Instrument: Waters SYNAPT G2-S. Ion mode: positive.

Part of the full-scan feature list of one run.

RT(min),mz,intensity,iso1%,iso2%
22.84,607.046,4.3e2,-,-
22.84,1128.297,7.4e2,-,-
22.84,1194.063,4.4e2,-,-
22.87,161.041,7.5e2,-,-
22.87,1170.324,7.7e2,-,-
22.87,448.042,6.7e2,-,-
22.88,1194.048,3.8e2,-,-
22.89,836.216,7.5e2,-,-
22.89,1025.274,6.9e2,-,-
22.89,92.999,4.3e2,-,-
22.93,1132.284,4.9e2,-,-
22.93,1173.318,4.8e2,-,-
22.94,911.242,4.1e2,-,-
22.95,801.234,7.7e2,-,-
22.95,1058.271,7.4e2,49,-
22.95,115.019,4.6e2,-,-
22.95,1026.278,3.7e2,-,-
22.96,459.467,7.3e2,-,-
22.96,521.970,5.4e2,-,-
22.96,466.975,3.8e2,-,-
22.96,1131.302,3.8e2,-,-
22.98,751.215,5.3e2,-,-
22.98,415.027,3.7e2,-,-
22.98,1132.294,5.4e2,-,-
22.98,362.363,5.1e2,-,-
22.98,1196.058,4.7e2,-,-
22.99,503.039,5.1e2,-,-
23.02,495.051,4.2e2,-,-
23.02,1192.066,3.8e2,-,-
23.03,265.044,3.7e2,-,-
23.05,237.055,5.7e2,-,-
23.05,803.229,4.9e2,-,-
23.05,952.258,4.2e2,-,-
23.05,242.281,3.7e2,-,-
23.07,614.167,8.7e2,-,-
23.07,448.040,8.5e2,-,-
23.07,802.229,5.1e2,-,-
23.07,368.417,3.8e2,-,-
23.10,1098.309,4.4e2,-,-
23.12,763.201,4.8e2,-,-
23.12,689.177,3.8e2,-,-
23.12,910.234,8.5e2,-,-
23.12,336.091,7.2e2,-,-
23.15,538.157,6.1e2,-,-
23.15,521.972,5.3e2,-,-
23.16,1171.322,6.6e2,-,-
23.17,1129.280,8.2e2,-,-
23.17,689.186,5.3e2,-,-
23.17,1098.283,4.6e2,98,-
23.17,519.125,4.9e2,42,-
23.17,503.096,3.7e2,-,-
23.19,877.248,7.1e2,-,-
23.19,539.151,6.3e2,-,-
23.19,450.038,3.8e2,-,-
23.19,910.245,3.8e2,-,-
23.20,1058.279,4.6e2,57,-
23.20,252.030,4.5e2,-,-
23.20,1196.060,3.9e2,-,-
23.21,1024.287,8.2e2,90,-
23.21,519.974,7.4e2,-,-
23.21,237.057,4.6e2,-,-
23.22,391.044,4.8e2,-,-
23.22,468.970,3.8e2,-,-
23.23,1129.301,7.7e2,-,-
23.23,464.977,4.3e2,-,-
23.26,442.049,5.0e2,-,-
23.29,191.069,7.3e2,-,-
23.29,836.226,6.1e2,-,-
23.29,733.979,3.7e2,-,-
23.33,415.028,4.7e2,-,-
23.33,911.237,4.0e2,-,-
23.33,1129.273,5.2e2,-,-
23.35,877.242,7.8e2,-,-
23.35,1099.302,6.4e2,-,-
23.35,1173.314,4.8e2,56,-
23.35,1128.277,4.3e2,-,-
23.37,801.231,8.8e2,-,-
23.37,237.053,4.1e2,-,-
23.39,464.979,4.7e2,-,-
23.40,237.019,5.3e2,-,-
23.40,539.155,4.2e2,-,-
23.40,263.100,3.7e2,-,-
23.41,836.223,6.7e2,-,-
23.41,605.049,5.1e2,-,-
23.41,878.241,4.5e2,-,-
23.42,466.974,6.2e2,-,-
23.42,391.042,3.9e2,-,-
23.46,1129.303,4.6e2,-,-
23.46,1172.321,5.5e2,-,-
23.47,713.051,4.4e2,-,-
23.47,1132.275,4.1e2,-,-
23.50,609.044,5.0e2,-,-
23.50,242.281,3.9e2,-,-
23.53,876.255,4.6e2,-,-
23.56,952.260,3.8e2,-,-
23.58,909.227,8.8e2,-,-
23.58,551.618,4.0e2,-,-
23.58,836.218,8.1e2,-,-
23.58,340.039,4.1e2,-,-
23.59,1130.271,5.1e2,-,-
23.60,517.977,6.8e2,-,-
23.60,161.041,5.7e2,-,-
23.65,355.062,7.6e2,-,-
23.65,1169.322,4.9e2,-,-
23.66,362.361,5.5e2,-,-
23.66,1194.058,4.5e2,-,-
23.66,1059.266,4.1e2,-,-
23.66,710.189,5.3e2,-,-
23.66,751.219,4.0e2,-,-
23.69,1024.292,4.7e2,-,-
23.69,336.091,8.2e2,-,-
23.69,1058.265,5.0e2,-,-
23.73,1196.064,3.8e2,-,-
23.75,1057.280,8.1e2,-,-
23.75,1132.294,5.3e2,-,-
23.77,338.044,3.8e2,-,-
23.77,141.035,5.3e2,-,-
23.79,952.264,4.1e2,-,-
23.81,1171.303,4.6e2,-,-
23.82,539.152,4.8e2,-,-
23.83,1173.312,4.6e2,48,-
23.83,517.975,6.5e2,-,-
23.83,182.186,5.1e2,-,-
23.83,689.185,3.8e2,-,-
23.84,1058.273,8.3e2,-,-
23.84,237.054,5.2e2,-,-
23.84,802.235,5.0e2,51,-
23.84,355.066,4.4e2,-,-
23.84,495.051,3.9e2,-,-
23.87,551.623,4.0e2,-,-
23.87,161.046,3.9e2,-,-
23.88,1131.291,7.9e2,-,-
23.88,448.041,7.7e2,-,-
23.88,802.225,4.6e2,56,-
23.88,391.047,4.5e2,-,-
23.88,763.202,4.4e2,-,-
23.89,1172.317,5.8e2,-,-
23.89,503.041,5.5e2,-,-
23.89,1059.263,3.9e2,-,-
23.90,464.976,4.4e2,-,-
23.92,336.095,4.8e2,-,-
23.92,1171.332,4.5e2,106,71
23.92,1026.279,4.8e2,-,-
23.93,466.969,4.2e2,-,-
23.93,984.256,7.8e2,-,-
23.93,281.045,5.3e2,-,-
23.93,517.980,4.7e2,-,-
23.93,519.124,3.8e2,-,-
23.94,836.224,7.2e2,-,-
23.94,551.616,4.9e2,-,-
23.94,191.071,4.2e2,-,-
24.00,910.237,6.8e2,-,-
24.00,115.019,6.1e2,-,-
24.00,391.044,4.1e2,-,-
24.01,519.977,5.1e2,-,-
24.03,800.223,7.5e2,-,-
24.03,497.049,8.2e2,-,-
24.03,517.975,5.2e2,-,-
24.05,448.035,5.0e2,-,-
24.05,1100.294,4.0e2,-,-
24.05,442.050,3.7e2,-,-
24.09,984.267,4.7e2,-,-
24.09,258.274,5.9e2,-,-
24.10,1172.323,6.1e2,82,-
24.11,1169.329,4.5e2,-,-
24.11,625.979,4.0e2,-,-
24.12,517.981,4.2e2,-,-
24.12,237.053,4.1e2,-,-
24.12,733.981,3.8e2,-,-
24.13,1170.324,8.5e2,-,-
24.13,877.235,5.0e2,-,-
24.13,1099.307,4.9e2,-,-
24.13,836.227,3.9e2,-,-
24.13,550.617,7.7e2,-,-
24.13,355.062,5.9e2,-,-
24.13,1098.285,4.4e2,-,-
24.13,1128.274,3.7e2,-,-
24.14,237.054,5.5e2,-,-
24.17,1130.303,6.3e2,-,-
24.17,1058.284,5.1e2,-,-
24.22,517.976,6.2e2,-,-
24.27,362.361,3.9e2,-,-
24.27,338.043,3.8e2,-,-
24.28,1130.275,4.6e2,-,-
24.28,910.242,4.5e2,-,-
24.29,1025.283,6.4e2,-,-
24.29,519.975,5.9e2,-,-
24.30,801.233,7.5e2,-,-
24.31,1025.271,6.8e2,-,-
24.34,836.210,4.8e2,-,-
24.35,1059.277,3.9e2,-,-
24.35,1026.270,3.8e2,-,-
24.35,1056.285,7.0e2,-,-
24.35,751.215,5.0e2,-,-
24.35,253.027,4.8e2,-,-
24.36,951.270,6.0e2,-,-
24.36,689.187,4.3e2,-,-
24.36,984.262,6.3e2,-,-
24.37,877.234,4.2e2,-,-
24.39,910.226,5.9e2,-,-
